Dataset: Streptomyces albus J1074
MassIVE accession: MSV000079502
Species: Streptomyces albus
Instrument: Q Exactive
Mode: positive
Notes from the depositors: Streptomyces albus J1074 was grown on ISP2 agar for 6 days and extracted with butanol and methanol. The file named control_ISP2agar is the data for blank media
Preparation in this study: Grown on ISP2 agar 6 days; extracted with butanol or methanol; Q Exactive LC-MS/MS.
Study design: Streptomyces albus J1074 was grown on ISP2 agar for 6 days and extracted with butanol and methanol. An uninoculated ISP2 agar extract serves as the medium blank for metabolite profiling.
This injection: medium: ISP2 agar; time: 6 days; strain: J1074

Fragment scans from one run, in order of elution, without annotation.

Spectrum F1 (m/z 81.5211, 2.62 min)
'81.018' '100'
'81.045' '6'
'81.070' '97'

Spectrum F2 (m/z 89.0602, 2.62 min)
'87.005' '100'

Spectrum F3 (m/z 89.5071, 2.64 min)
'87.005' '100'

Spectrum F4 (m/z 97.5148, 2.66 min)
'86.007' '100'
'88.953' '8'
'90.948' '21'

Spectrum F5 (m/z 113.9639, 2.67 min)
'90.948' '100'
'91.058' '7'
'108.958' '7'
'113.964' '58'

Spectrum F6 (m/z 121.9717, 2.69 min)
'80.946' '91'
'98.956' '22'
'105.070' '11'
'116.966' '100'

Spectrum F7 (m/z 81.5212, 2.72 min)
'80.519' '4'
'81.018' '72'
'81.045' '17'
'81.070' '100'

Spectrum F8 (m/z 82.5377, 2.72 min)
'80.035' '100'
'80.143' '16'

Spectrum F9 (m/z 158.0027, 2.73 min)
'97.008' '21'
'102.092' '8'
'106.992' '85'
'111.969' '5'
'125.003' '100'
'158.003' '5'

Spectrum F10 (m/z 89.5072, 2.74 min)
'87.005' '100'

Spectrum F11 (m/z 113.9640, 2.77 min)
'90.948' '100'
'108.959' '7'
'113.964' '54'

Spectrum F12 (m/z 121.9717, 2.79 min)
'80.946' '98'
'98.956' '26'
'105.070' '21'
'116.966' '100'

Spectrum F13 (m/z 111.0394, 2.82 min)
'87.005' '13'
'88.005' '100'
'91.055' '4'
'93.070' '10'
'97.010' '25'

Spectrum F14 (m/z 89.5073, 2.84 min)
'87.005' '100'

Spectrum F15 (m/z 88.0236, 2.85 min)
'86.007' '100'
'88.022' '80'

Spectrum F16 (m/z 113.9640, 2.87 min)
'90.948' '100'
'96.081' '4'
'108.959' '6'
'113.964' '56'

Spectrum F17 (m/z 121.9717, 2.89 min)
'80.946' '98'
'98.956' '24'
'105.070' '19'
'116.966' '100'

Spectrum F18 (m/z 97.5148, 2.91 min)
'86.007' '100'
'88.953' '8'
'90.948' '12'

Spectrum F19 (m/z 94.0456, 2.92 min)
'80.035' '37'
'82.014' '100'
'92.058' '4'

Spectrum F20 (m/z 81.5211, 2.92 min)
'81.018' '100'
'81.046' '5'
'81.053' '12'
'81.070' '89'

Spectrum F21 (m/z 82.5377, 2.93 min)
'80.035' '100'

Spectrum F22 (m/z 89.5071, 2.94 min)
'87.005' '100'

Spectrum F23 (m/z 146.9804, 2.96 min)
'84.960' '11'
'105.954' '14'
'123.965' '100'
'124.015' '12'

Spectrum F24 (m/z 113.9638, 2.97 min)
'90.948' '100'
'91.002' '4'
'108.958' '7'
'113.964' '59'

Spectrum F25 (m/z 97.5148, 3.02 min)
'86.007' '100'
'88.953' '5'
'90.948' '8'

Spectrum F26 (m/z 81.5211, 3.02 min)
'80.058' '5'
'81.018' '79'
'81.071' '100'

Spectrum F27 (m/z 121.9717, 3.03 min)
'80.946' '99'
'98.956' '24'
'116.966' '100'

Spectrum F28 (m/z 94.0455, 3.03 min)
'80.035' '24'
'82.014' '100'
'92.000' '4'

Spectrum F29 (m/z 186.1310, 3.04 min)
'86.097' '6'
'93.037' '22'
'95.016' '9'
'107.052' '9'
'121.068' '4'
'127.094' '12'
'145.104' '35'
'162.907' '6'
'163.115' '100'

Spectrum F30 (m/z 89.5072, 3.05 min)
'87.005' '100'

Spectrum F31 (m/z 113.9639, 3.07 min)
'90.948' '100'
'96.081' '4'
'108.959' '9'
'113.964' '58'

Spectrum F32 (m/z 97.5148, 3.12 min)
'86.007' '100'
'88.953' '6'
'90.948' '7'

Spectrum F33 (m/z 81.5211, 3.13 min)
'80.933' '5'
'81.018' '100'
'81.070' '90'

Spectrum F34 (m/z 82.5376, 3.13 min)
'80.035' '100'

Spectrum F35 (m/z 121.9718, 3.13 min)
'80.946' '94'
'88.024' '9'
'98.956' '26'
'116.966' '100'

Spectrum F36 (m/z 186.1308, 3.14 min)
'93.037' '24'
'95.016' '12'
'107.053' '8'
'121.068' '5'
'127.094' '11'
'145.104' '31'
'162.907' '5'
'163.115' '100'

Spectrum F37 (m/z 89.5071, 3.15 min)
'87.005' '100'

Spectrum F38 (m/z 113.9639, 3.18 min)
'90.948' '100'
'91.002' '7'
'96.081' '5'
'108.959' '7'
'113.964' '58'

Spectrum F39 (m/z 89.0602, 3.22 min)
'87.005' '100'

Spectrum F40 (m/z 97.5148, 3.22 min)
'86.007' '100'
'88.953' '7'
'90.948' '11'
'95.012' '6'

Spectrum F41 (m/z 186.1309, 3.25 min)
'93.037' '29'
'95.016' '12'
'107.053' '12'
'121.068' '4'
'127.094' '14'
'145.104' '31'
'162.907' '4'
'163.115' '100'
'181.125' '4'

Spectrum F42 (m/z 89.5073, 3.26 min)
'87.005' '100'

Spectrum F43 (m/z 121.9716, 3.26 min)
'80.946' '95'
'98.956' '25'
'116.966' '100'

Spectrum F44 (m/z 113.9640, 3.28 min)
'90.948' '100'
'96.081' '4'
'108.958' '8'
'113.964' '64'

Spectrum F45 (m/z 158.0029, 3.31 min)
'97.008' '31'
'102.092' '15'
'106.992' '94'
'125.003' '100'
'158.003' '6'

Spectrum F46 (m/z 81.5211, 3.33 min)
'81.018' '76'
'81.045' '5'
'81.070' '100'

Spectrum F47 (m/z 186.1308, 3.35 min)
'93.037' '26'
'95.016' '11'
'107.053' '9'
'107.073' '8'
'121.068' '5'
'127.094' '12'
'145.104' '32'
'162.907' '4'
'163.115' '100'

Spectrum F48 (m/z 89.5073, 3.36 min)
'87.005' '100'

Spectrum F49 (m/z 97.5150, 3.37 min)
'86.007' '100'
'88.953' '5'
'90.948' '13'
'95.012' '5'

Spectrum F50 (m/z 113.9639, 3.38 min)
'90.948' '100'
'91.002' '6'
'96.081' '4'
'108.959' '7'
'113.964' '54'

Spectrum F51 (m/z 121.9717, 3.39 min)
'80.946' '95'
'98.956' '24'
'116.966' '100'

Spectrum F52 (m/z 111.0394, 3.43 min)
'87.005' '13'
'88.005' '100'
'93.070' '11'
'97.010' '36'

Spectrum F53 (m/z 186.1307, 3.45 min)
'93.037' '27'
'95.016' '11'
'107.053' '10'
'121.068' '5'
'127.094' '14'
'145.104' '36'
'163.115' '100'

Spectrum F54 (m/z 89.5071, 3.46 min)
'87.005' '100'

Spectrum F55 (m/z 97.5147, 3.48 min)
'86.007' '100'
'88.953' '11'
'90.948' '19'

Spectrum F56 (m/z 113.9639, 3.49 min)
'90.948' '100'
'91.001' '6'
'96.081' '5'
'108.959' '8'
'113.964' '55'

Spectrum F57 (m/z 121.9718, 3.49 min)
'80.946' '94'
'88.024' '12'
'98.956' '25'
'116.966' '100'

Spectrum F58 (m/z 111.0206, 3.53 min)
'87.005' '16'
'88.005' '100'
'93.070' '9'
'97.010' '28'

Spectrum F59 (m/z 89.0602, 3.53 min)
'87.005' '100'

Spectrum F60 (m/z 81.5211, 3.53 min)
'81.018' '96'
'81.045' '8'
'81.070' '100'
